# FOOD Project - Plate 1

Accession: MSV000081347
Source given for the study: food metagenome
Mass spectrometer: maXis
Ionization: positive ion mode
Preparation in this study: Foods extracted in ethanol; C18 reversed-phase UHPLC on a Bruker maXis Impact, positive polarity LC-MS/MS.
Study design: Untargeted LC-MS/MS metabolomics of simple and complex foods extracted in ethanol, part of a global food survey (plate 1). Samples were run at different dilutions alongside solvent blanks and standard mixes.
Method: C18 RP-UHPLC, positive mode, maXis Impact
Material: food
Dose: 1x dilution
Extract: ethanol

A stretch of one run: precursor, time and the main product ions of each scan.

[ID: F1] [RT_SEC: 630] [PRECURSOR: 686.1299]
         m/z    intensità
-------------------------
    683.4348         0.36
    683.1809         0.67
    682.9330         1.00
    682.6856         0.92
    682.4282         0.46
    679.4501         0.32
    447.2815         0.47
    389.2442         0.39
    175.1285         0.39
    117.0882         0.35
//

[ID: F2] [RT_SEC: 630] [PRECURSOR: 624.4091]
         m/z    intensità
-------------------------
    624.4091         0.71
    622.0140         1.00
    621.4037         0.03
    558.0071         0.05
    539.9915         0.12
    507.3921         0.03
    505.3265         0.03
    477.9783         0.03
    447.2824         0.04
    389.2394         0.03
//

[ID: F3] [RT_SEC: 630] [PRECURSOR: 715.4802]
         m/z    intensità
-------------------------
    712.4514         0.50
    712.2025         0.94
    711.9567         1.00
    679.4427         0.38
    563.3616         0.36
    505.3230         0.46
    447.2792         0.42
    389.2401         0.34
    175.1286         0.33
    117.0877         0.43
//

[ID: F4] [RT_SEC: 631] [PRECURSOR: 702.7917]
         m/z    intensità
-------------------------
    702.7919         1.00
    700.9489         0.08
    700.6932         0.07
    700.4554         0.09
    699.9543         0.08
    699.4592         0.08
    679.4436         0.08
    563.3658         0.07
    447.2841         0.09
    389.2393         0.09
//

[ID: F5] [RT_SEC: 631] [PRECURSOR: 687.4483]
         m/z    intensità
-------------------------
    687.4471         1.00
    684.4578         0.05
    621.4053         0.05
    563.3630         0.06
    505.3222         0.04
    468.2864         0.04
    447.2805         0.05
    389.2414         0.05
    307.2544         0.06
    117.0891         0.04
//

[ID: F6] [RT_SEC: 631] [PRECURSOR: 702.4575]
         m/z    intensità
-------------------------
    702.4562         1.00
    700.9435         0.08
    700.6968         0.07
    700.4496         0.08
    699.4550         0.09
    679.4447         0.05
    447.2827         0.07
    438.2774         0.06
    307.2554         0.05
    117.0887         0.06
//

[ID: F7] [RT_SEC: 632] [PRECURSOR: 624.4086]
         m/z    intensità
-------------------------
    624.4074         0.59
    622.0138         1.00
    563.3609         0.03
    558.0059         0.03
    539.9945         0.10
    505.3207         0.03
    477.9757         0.04
    460.2862         0.03
    433.2699         0.03
    117.0888         0.03
//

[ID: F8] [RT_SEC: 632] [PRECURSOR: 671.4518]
         m/z    intensità
-------------------------
    668.4243         0.54
    637.3963         0.67
    563.3596         0.52
    433.2674         0.54
    417.7559         0.53
    389.2421         0.74
    380.2388         0.54
    233.1680         0.60
    157.1199         0.51
    117.0877         1.00
//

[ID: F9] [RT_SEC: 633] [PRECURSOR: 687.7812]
         m/z    intensità
-------------------------
    687.7805         1.00
    684.9554         0.06
    684.4538         0.08
    679.4442         0.06
    505.3215         0.05
    468.2885         0.05
    447.2802         0.07
    389.2421         0.05
    307.2550         0.05
    117.0874         0.05
//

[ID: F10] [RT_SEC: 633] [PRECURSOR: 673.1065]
         m/z    intensità
-------------------------
    673.1047         1.00
    671.4208         0.11
    621.4016         0.04
    563.3593         0.05
    505.3219         0.04
    475.2969         0.04
    447.2800         0.06
    438.2812         0.04
    389.2388         0.04
    117.0885         0.08
//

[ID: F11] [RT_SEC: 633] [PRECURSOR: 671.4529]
         m/z    intensità
-------------------------
    637.3944         0.57
    621.4047         0.51
    563.3605         0.56
    505.3213         0.63
    447.2769         0.69
    409.2573         0.71
    389.2379         0.75
    175.1292         0.69
    157.1191         0.58
    117.0885         1.00
//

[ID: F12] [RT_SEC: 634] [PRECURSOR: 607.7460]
         m/z    intensità
-------------------------
    563.3631         0.79
    505.3188         0.66
    447.2803         1.00
    438.2735         0.42
    409.2612         0.37
    389.2447         0.73
    380.2358         0.46
    331.2011         0.37
    175.1291         0.59
    117.0875         0.53
//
